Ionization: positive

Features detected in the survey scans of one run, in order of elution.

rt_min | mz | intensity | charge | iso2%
8.14 | 449.286 | 5.8e4 | 1 | 5
8.14 | 810.594 | 5.6e4 | 1 | 8
8.14 | 495.246 | 5.6e4 | 1 | 3
8.14 | 413.267 | 4.9e4 | 1 | -
8.14 | 265.253 | 4.4e4 | 1 | -
8.14 | 768.582 | 4.3e4 | 1 | 11
8.14 | 753.585 | 3.7e4 | 1 | -
8.14 | 361.235 | 3.2e4 | 1 | -
8.14 | 327.226 | 2.4e4 | 1 | -
8.14 | 651.565 | 1.9e4 | 1 | -
8.14 | 463.201 | 1.7e4 | 1 | -
8.14 | 301.075 | 1.7e4 | 1 | -
8.14 | 483.245 | 1.3e4 | 1 | 11
8.14 | 756.544 | 1.3e4 | 1 | -
8.14 | 217.107 | 1.2e4 | - | -
8.14 | 378.209 | 1.0e4 | 1 | -
8.14 | 236.073 | 8.3e3 | - | -
8.14 | 563.231 | 6.5e3 | - | -
8.14 | 557.217 | 6.4e3 | - | -
8.15 | 493.313 | 5.7e4 | 1 | -
8.15 | 473.263 | 2.9e4 | 1 | -
8.15 | 158.963 | 9.9e3 | - | -
8.15 | 461.263 | 8.4e3 | 1 | -
8.15 | 283.265 | 5.8e3 | - | -
8.15 | 405.261 | 5.2e4 | - | -
8.15 | 385.235 | 1.4e4 | 1 | -
8.15 | 218.148 | 5.7e3 | - | -
8.17 | 512.504 | 1.3e4 | 1 | -
8.17 | 719.628 | 8.2e3 | 1 | 20
8.18 | 236.070 | 7.6e3 | - | -
8.18 | 612.436 | 6.5e3 | 1 | -
8.19 | 365.302 | 1.2e4 | 1 | -
8.19 | 433.269 | 9.4e3 | - | -
8.20 | 199.188 | 1.0e4 | - | -
8.20 | 590.452 | 5.5e3 | 1 | -
8.21 | 383.203 | 2.1e4 | 1 | -
8.22 | 284.295 | 4.5e4 | 1 | -
8.22 | 194.154 | 2.2e4 | - | -
8.22 | 494.564 | 1.5e4 | 1 | -
8.22 | 351.286 | 7.1e3 | - | -
8.22 | 451.316 | 2.8e4 | 1 | -
8.22 | 421.230 | 6.7e3 | - | -
8.22 | 461.271 | 5.7e3 | - | -
8.24 | 359.240 | 1.0e4 | 1 | -
8.24 | 220.023 | 6.0e3 | - | -
8.24 | 354.284 | 8.6e3 | - | -
8.25 | 236.073 | 7.6e3 | - | -
8.25 | 247.163 | 5.9e3 | - | -
8.26 | 280.095 | 5.3e3 | - | -
8.28 | 610.575 | 7.1e3 | 1 | -
8.29 | 336.325 | 1.6e4 | 1 | -
8.30 | 568.427 | 1.5e4 | 1 | -
8.30 | 261.130 | 1.4e4 | - | -
8.30 | 247.167 | 7.4e3 | - | -
8.31 | 149.082 | 6.5e3 | - | -
8.31 | 427.304 | 7.5e3 | - | -
8.32 | 217.104 | 1.7e4 | - | -
8.32 | 472.362 | 1.0e4 | - | -
8.32 | 428.335 | 1.1e4 | - | -
8.32 | 357.138 | 9.3e3 | - | -
8.32 | 560.414 | 5.2e3 | - | -
8.33 | 516.387 | 6.6e3 | - | -
8.33 | 372.295 | 5.2e3 | - | -
8.34 | 220.023 | 6.5e3 | 1 | -
8.34 | 284.295 | 6.3e3 | - | -
8.36 | 341.305 | 1.9e4 | 1 | -
8.37 | 425.213 | 2.3e4 | - | -
8.37 | 312.091 | 7.7e3 | 1 | 24
8.37 | 136.021 | 7.0e3 | - | -
8.37 | 248.055 | 5.5e3 | - | -
8.38 | 633.150 | 2.7e4 | 1 | 41
8.38 | 371.102 | 7.0e3 | 1 | 22
8.38 | 355.069 | 6.5e3 | 1 | -
8.39 | 685.432 | 1.5e4 | - | -
8.39 | 709.507 | 8.1e3 | 1 | -
8.39 | 280.098 | 6.2e3 | - | -
8.40 | 220.026 | 7.4e3 | - | -
8.40 | 165.113 | 6.2e3 | - | -
8.41 | 247.167 | 7.7e3 | - | -
8.41 | 522.596 | 1.8e4 | 1 | 8
8.41 | 686.435 | 7.5e3 | - | -
8.42 | 217.104 | 1.8e4 | - | -
8.42 | 299.138 | 9.4e3 | 1 | -
8.42 | 516.392 | 5.5e3 | - | -
8.43 | 189.113 | 6.1e3 | - | -
8.44 | 516.384 | 5.6e3 | - | -
8.45 | 663.451 | 1.4e4 | - | -
8.45 | 776.582 | 8.5e3 | 1 | -
8.45 | 220.023 | 7.0e3 | 1 | -
8.46 | 406.265 | 1.0e4 | - | -
8.46 | 737.514 | 7.1e3 | 1 | 13
8.46 | 732.558 | 1.5e4 | 1 | 16
8.47 | 217.107 | 1.9e4 | - | -
8.47 | 567.378 | 1.0e4 | 1 | 10
8.47 | 693.489 | 1.3e4 | 1 | 13
8.48 | 688.533 | 2.2e4 | 1 | 9
8.48 | 162.103 | 6.0e3 | - | -
8.48 | 638.604 | 5.3e3 | 1 | -
8.50 | 649.463 | 2.6e4 | 1 | 9
8.50 | 644.508 | 2.5e4 | 1 | 8
8.51 | 284.294 | 2.4e4 | - | -
8.51 | 209.200 | 2.3e4 | - | -
8.51 | 332.331 | 1.8e4 | - | -
8.51 | 280.098 | 1.2e4 | - | -
8.51 | 241.883 | 1.1e4 | - | -
8.51 | 312.323 | 1.1e4 | - | -
8.51 | 167.993 | 8.7e3 | - | -
8.51 | 366.371 | 6.6e3 | - | -
8.51 | 605.436 | 4.6e4 | 1 | -
8.51 | 600.481 | 2.6e4 | 1 | 8
8.51 | 584.490 | 1.3e4 | 1 | 8
8.51 | 236.070 | 8.6e3 | 1 | -
8.51 | 628.510 | 7.3e3 | 1 | -
8.52 | 556.456 | 2.2e4 | 1 | 7
8.52 | 229.141 | 1.3e4 | - | -
8.52 | 473.360 | 3.2e4 | 1 | 4
8.52 | 540.461 | 1.1e4 | 1 | -
8.52 | 512.429 | 6.8e3 | 1 | 10
8.52 | 226.952 | 5.7e3 | - | -
8.52 | 471.330 | 5.6e3 | - | -
8.54 | 247.167 | 8.0e3 | - | -
8.54 | 217.104 | 2.0e4 | - | -
8.55 | 220.026 | 7.8e3 | - | -
8.55 | 261.130 | 1.7e4 | - | -
8.58 | 220.023 | 7.7e3 | - | -
8.58 | 248.055 | 5.8e3 | - | -
8.59 | 413.632 | 1.8e4 | 1 | -
8.59 | 429.238 | 1.4e4 | 1 | -
8.59 | 121.028 | 6.0e3 | - | -
8.59 | 243.941 | 5.8e3 | - | -
8.59 | 149.024 | 2.0e4 | - | -
8.61 | 533.386 | 6.9e3 | - | -
8.61 | 220.026 | 8.0e3 | - | -
8.62 | 236.070 | 7.7e3 | - | -
8.62 | 229.139 | 1.3e4 | - | -
8.64 | 550.627 | 1.0e4 | 1 | -
8.64 | 401.341 | 9.5e3 | - | -
8.65 | 406.328 | 1.1e4 | 1 | -
8.65 | 337.106 | 5.9e3 | - | -
8.66 | 459.303 | 1.2e4 | 1 | -
8.66 | 427.297 | 5.1e3 | - | -
8.66 | 481.284 | 1.3e4 | 1 | -
8.66 | 349.183 | 6.1e3 | - | -
8.67 | 504.360 | 7.3e3 | 1 | -
8.68 | 165.111 | 6.1e3 | - | -
8.69 | 220.023 | 7.9e3 | 1 | -
8.70 | 229.142 | 1.3e4 | - | -
8.71 | 234.040 | 2.6e4 | - | -
8.71 | 217.107 | 2.0e4 | - | -
8.71 | 229.139 | 1.1e4 | - | -
8.71 | 149.082 | 6.4e3 | - | -
8.72 | 166.106 | 1.2e4 | - | -
8.72 | 105.954 | 9.8e3 | - | -
8.72 | 217.104 | 1.9e4 | - | -
8.73 | 245.099 | 5.3e3 | - | -
8.75 | 321.316 | 1.6e4 | 1 | -
8.78 | 103.956 | 2.0e4 | - | -
8.79 | 220.026 | 7.4e3 | - | -
8.79 | 248.055 | 5.5e3 | - | -
8.82 | 217.107 | 2.0e4 | - | -
8.83 | 312.326 | 1.9e4 | 1 | -
8.86 | 441.297 | 2.2e4 | 1 | 5
8.87 | 419.314 | 5.9e3 | - | -
8.88 | 217.104 | 1.8e4 | - | -
8.89 | 429.371 | 1.1e4 | 1 | -
8.93 | 220.026 | 7.1e3 | - | -
8.97 | 220.023 | 6.4e3 | - | -
9.00 | 284.295 | 2.7e4 | - | -
9.00 | 332.330 | 1.9e4 | - | -
9.00 | 338.345 | 1.6e4 | - | -
9.00 | 312.326 | 1.5e4 | - | -
9.00 | 310.311 | 1.1e4 | - | -
9.00 | 280.095 | 7.4e3 | - | -
9.00 | 167.991 | 7.1e3 | - | -
9.00 | 318.927 | 5.7e3 | - | -
9.02 | 229.142 | 9.1e3 | - | -
9.03 | 220.023 | 6.3e3 | - | -
9.04 | 229.139 | 8.9e3 | - | -
9.04 | 455.311 | 7.6e3 | 1 | 11
9.07 | 220.026 | 6.0e3 | - | -
9.08 | 229.142 | 9.5e3 | - | -
9.08 | 188.958 | 5.5e3 | - | -
9.12 | 147.931 | 3.3e4 | 1 | -
9.13 | 217.104 | 1.8e4 | - | -
9.18 | 220.026 | 6.1e3 | - | -
9.22 | 229.142 | 9.2e3 | - | -
9.25 | 190.957 | 5.3e3 | - | -
9.32 | 217.104 | 1.8e4 | - | -
9.36 | 149.931 | 3.1e4 | - | -
9.44 | 429.372 | 1.3e4 | 1 | -
9.47 | 220.023 | 5.5e3 | - | -
9.48 | 124.202 | 1.2e4 | - | -
9.50 | 332.332 | 1.7e4 | - | -
9.50 | 141.000 | 1.0e4 | - | -
9.50 | 362.902 | 9.2e3 | - | -
9.50 | 280.095 | 9.2e3 | - | -
9.50 | 310.310 | 8.9e3 | - | -
9.50 | 316.928 | 7.9e3 | - | -
9.50 | 167.993 | 7.5e3 | - | -
9.50 | 312.323 | 7.3e3 | - | -
9.52 | 123.092 | 1.7e4 | - | -
9.52 | 220.026 | 5.9e3 | - | -
9.52 | 236.070 | 6.0e3 | - | -
9.53 | 229.142 | 1.0e4 | - | -
9.54 | 531.406 | 3.4e4 | 1 | 13
9.55 | 488.357 | 5.3e3 | - | -
9.55 | 229.139 | 1.0e4 | - | -
9.56 | 137.107 | 5.7e3 | - | -
9.62 | 229.139 | 9.6e3 | - | -
9.64 | 220.023 | 6.0e3 | 1 | -
9.72 | 229.139 | 9.9e3 | - | -
9.73 | 429.372 | 7.3e3 | 1 | -
9.76 | 229.142 | 9.9e3 | - | -
9.77 | 217.104 | 2.0e4 | - | -
9.78 | 229.139 | 1.0e4 | - | -
9.80 | 220.023 | 5.9e3 | - | -
9.80 | 245.099 | 5.2e3 | - | -
9.86 | 243.941 | 5.5e3 | - | -
9.87 | 415.355 | 5.8e3 | - | -
9.88 | 416.363 | 9.7e3 | - | -
9.91 | 229.139 | 9.8e3 | - | -
9.93 | 217.107 | 2.0e4 | - | -
9.94 | 229.142 | 9.7e3 | - | -
9.95 | 220.026 | 6.1e3 | - | -
9.96 | 236.073 | 5.3e3 | - | -
10.00 | 279.094 | 5.3e4 | - | -
10.00 | 209.200 | 2.4e4 | - | -
10.00 | 312.329 | 1.4e4 | - | -
10.00 | 338.341 | 1.2e4 | 1 | -
10.00 | 141.000 | 1.1e4 | - | -
10.00 | 393.208 | 8.9e3 | - | -
10.00 | 167.994 | 8.6e3 | - | -
10.00 | 310.311 | 8.4e3 | - | -
10.00 | 316.924 | 6.1e3 | - | -
10.00 | 403.245 | 6.0e3 | 1 | -
10.01 | 229.139 | 1.2e4 | - | -
10.02 | 576.410 | 6.6e3 | 1 | -
10.09 | 220.023 | 6.2e3 | - | -
10.12 | 558.484 | 1.4e4 | 1 | -
10.12 | 518.490 | 6.9e3 | 1 | 11
10.16 | 220.026 | 5.5e3 | - | -
10.20 | 445.364 | 5.5e3 | 1 | 17
10.47 | 220.023 | 7.1e3 | - | -
10.49 | 164.117 | 5.4e3 | - | -
10.50 | 279.093 | 4.9e4 | 1 | -
10.50 | 284.294 | 1.9e4 | - | -
10.50 | 216.924 | 1.5e4 | - | -
10.50 | 141.000 | 1.4e4 | - | -
10.50 | 393.213 | 1.0e4 | - | -
10.50 | 338.341 | 9.5e3 | - | -
10.50 | 167.992 | 7.8e3 | - | -
10.50 | 312.322 | 7.4e3 | - | -
10.50 | 346.252 | 5.8e3 | - | -
10.51 | 111.091 | 2.6e4 | 1 | -
10.51 | 663.492 | 6.8e3 | - | -
10.51 | 274.273 | 6.0e3 | - | -
10.51 | 150.101 | 1.1e4 | - | -
10.52 | 109.075 | 8.3e3 | - | -
10.53 | 97.075 | 1.3e4 | - | -
10.56 | 234.040 | 8.8e3 | - | -
10.56 | 102.127 | 3.5e4 | 1 | -
10.56 | 185.114 | 1.1e4 | - | -
10.57 | 229.142 | 2.0e4 | - | -
10.57 | 326.875 | 1.2e4 | 1 | -
10.57 | 301.073 | 1.0e4 | - | -
10.58 | 147.103 | 3.6e4 | - | -
10.58 | 361.235 | 2.9e4 | - | -
10.58 | 106.059 | 2.6e4 | - | -
10.58 | 359.239 | 2.0e4 | - | -
10.58 | 149.929 | 1.6e4 | - | -
10.58 | 145.263 | 1.3e4 | - | -
10.58 | 121.966 | 1.3e4 | - | -
10.58 | 441.296 | 8.5e3 | - | -
10.58 | 425.213 | 8.4e3 | - | -
10.58 | 488.355 | 7.3e3 | 1 | -
10.58 | 243.941 | 7.1e3 | - | -
10.58 | 337.102 | 5.9e3 | - | -
10.58 | 254.138 | 5.8e3 | - | -
10.58 | 625.391 | 4.8e4 | 1 | -
10.58 | 118.121 | 3.8e4 | 1 | -
10.58 | 669.417 | 2.7e4 | 1 | -
10.58 | 166.106 | 2.4e4 | - | -
10.58 | 236.070 | 1.7e4 | - | -
10.58 | 138.102 | 1.5e4 | - | -
10.58 | 447.902 | 1.5e4 | - | -
10.58 | 532.382 | 1.4e4 | 1 | -
10.58 | 463.218 | 9.7e3 | - | -
10.58 | 204.122 | 8.3e3 | - | -
10.58 | 191.128 | 6.9e3 | - | -
10.58 | 515.890 | 6.7e3 | - | -
10.58 | 100.111 | 5.5e3 | - | -
10.59 | 158.963 | 5.5e4 | - | -
10.59 | 165.112 | 5.4e4 | - | -
10.59 | 125.086 | 4.6e4 | - | -
10.59 | 148.086 | 2.1e4 | - | -
10.59 | 576.409 | 1.8e4 | 1 | -
10.59 | 620.435 | 1.4e4 | - | -
10.59 | 626.392 | 1.3e4 | - | -
10.59 | 189.112 | 1.2e4 | - | -
10.59 | 713.441 | 1.1e4 | 1 | -
10.59 | 610.180 | 1.1e4 | 1 | 30
10.59 | 664.460 | 9.5e3 | 1 | -
10.59 | 162.102 | 8.6e3 | - | -
10.59 | 207.123 | 8.0e3 | - | -
10.59 | 177.112 | 7.4e3 | - | -
10.59 | 190.105 | 6.9e3 | - | -
10.59 | 136.086 | 5.8e3 | - | -
10.59 | 175.096 | 5.6e3 | - | -
10.59 | 393.208 | 5.4e4 | - | -
10.59 | 309.087 | 5.0e4 | - | -
10.59 | 437.235 | 4.2e4 | - | -
10.59 | 432.167 | 3.9e4 | - | -
10.59 | 878.581 | 3.8e4 | 1 | -
10.59 | 217.104 | 3.4e4 | - | -
10.59 | 110.070 | 2.4e4 | - | -
10.59 | 184.983 | 2.3e4 | - | -
10.59 | 163.096 | 2.1e4 | - | -
10.59 | 311.085 | 2.1e4 | - | -
10.59 | 434.164 | 1.6e4 | - | -
10.59 | 481.261 | 1.3e4 | - | -
10.59 | 206.139 | 1.2e4 | - | -
10.59 | 312.192 | 1.2e4 | - | -
10.59 | 90.976 | 1.1e4 | - | -
10.59 | 306.892 | 1.0e4 | - | -
10.59 | 330.201 | 8.0e3 | - | -
10.59 | 190.108 | 7.8e3 | - | -
10.59 | 271.164 | 7.6e3 | - | -
10.59 | 213.113 | 7.6e3 | - | -
10.59 | 352.893 | 7.6e3 | - | -
10.60 | 808.582 | 5.2e4 | 1 | -
10.60 | 725.553 | 2.0e4 | 1 | -
10.60 | 852.545 | 1.9e4 | 1 | -
10.60 | 780.552 | 1.8e4 | 1 | -
10.60 | 826.559 | 1.7e4 | 1 | -
10.60 | 884.599 | 1.3e4 | - | -
10.60 | 833.641 | 1.3e4 | - | -
10.60 | 756.542 | 8.7e3 | - | -
10.60 | 336.191 | 6.7e3 | - | -
10.60 | 742.569 | 5.7e3 | - | -
10.60 | 772.621 | 5.2e4 | 1 | 74
10.60 | 474.833 | 5.2e4 | - | -
10.60 | 794.602 | 4.7e4 | 1 | 57
10.60 | 494.809 | 4.4e4 | 1 | -
10.60 | 731.605 | 3.7e4 | 1 | -
10.60 | 703.572 | 3.3e4 | 1 | -
10.60 | 385.901 | 3.1e4 | - | -
10.60 | 216.950 | 2.5e4 | - | -
10.60 | 458.855 | 2.3e4 | - | -
10.60 | 830.565 | 2.2e4 | - | -
10.60 | 223.987 | 2.2e4 | - | -
10.60 | 218.911 | 2.1e4 | - | -
10.60 | 758.564 | 1.9e4 | - | -
10.60 | 492.813 | 1.9e4 | - | -
10.60 | 362.885 | 1.8e4 | - | -
10.60 | 800.649 | 1.7e4 | - | -
10.60 | 427.323 | 1.5e4 | - | -
10.60 | 832.576 | 1.2e4 | - | -
10.60 | 413.273 | 1.2e4 | - | -
10.60 | 425.311 | 1.1e4 | - | -
10.60 | 418.334 | 9.2e3 | - | -
10.60 | 464.752 | 9.0e3 | - | -
10.60 | 369.922 | 8.4e3 | - | -
10.60 | 897.632 | 8.3e3 | - | -
10.60 | 453.784 | 8.1e3 | - | -
10.60 | 804.550 | 7.8e3 | - | -
10.60 | 872.564 | 7.2e3 | - | -
10.60 | 820.616 | 6.4e3 | - | -
10.60 | 360.844 | 6.2e3 | - | -
10.60 | 387.898 | 6.0e3 | - | -
10.60 | 752.538 | 5.8e3 | - | -
10.61 | 413.786 | 6.1e4 | 2 | -
10.61 | 247.891 | 5.8e4 | - | -
10.61 | 100.957 | 4.5e4 | - | -
10.61 | 112.978 | 4.0e4 | - | -
10.61 | 399.769 | 3.4e4 | 2 | -
10.61 | 506.361 | 2.7e4 | 1 | -
10.61 | 143.981 | 2.3e4 | - | -
10.61 | 167.986 | 2.1e4 | - | -
10.61 | 248.900 | 1.9e4 | - | -
10.61 | 405.787 | 1.9e4 | 2 | -
10.61 | 385.278 | 1.7e4 | 2 | -
10.61 | 371.263 | 1.7e4 | 1 | -
10.61 | 478.327 | 1.7e4 | - | -
10.61 | 331.841 | 1.6e4 | - | -
10.61 | 490.813 | 1.6e4 | - | -
10.61 | 504.345 | 1.5e4 | - | -
10.61 | 234.883 | 1.4e4 | - | -
10.61 | 826.662 | 1.4e4 | - | -
10.61 | 406.792 | 1.3e4 | - | -
10.61 | 173.928 | 1.3e4 | - | -
10.61 | 478.761 | 1.3e4 | - | -
10.61 | 925.506 | 1.3e4 | 1 | -
10.61 | 435.304 | 1.3e4 | - | -
10.61 | 199.948 | 1.2e4 | - | -
10.61 | 445.822 | 1.1e4 | - | -
10.61 | 154.004 | 9.7e3 | - | -
10.61 | 321.211 | 9.1e3 | - | -
10.61 | 434.306 | 8.1e3 | - | -
10.61 | 250.896 | 7.7e3 | - | -
10.61 | 372.871 | 7.5e3 | - | -
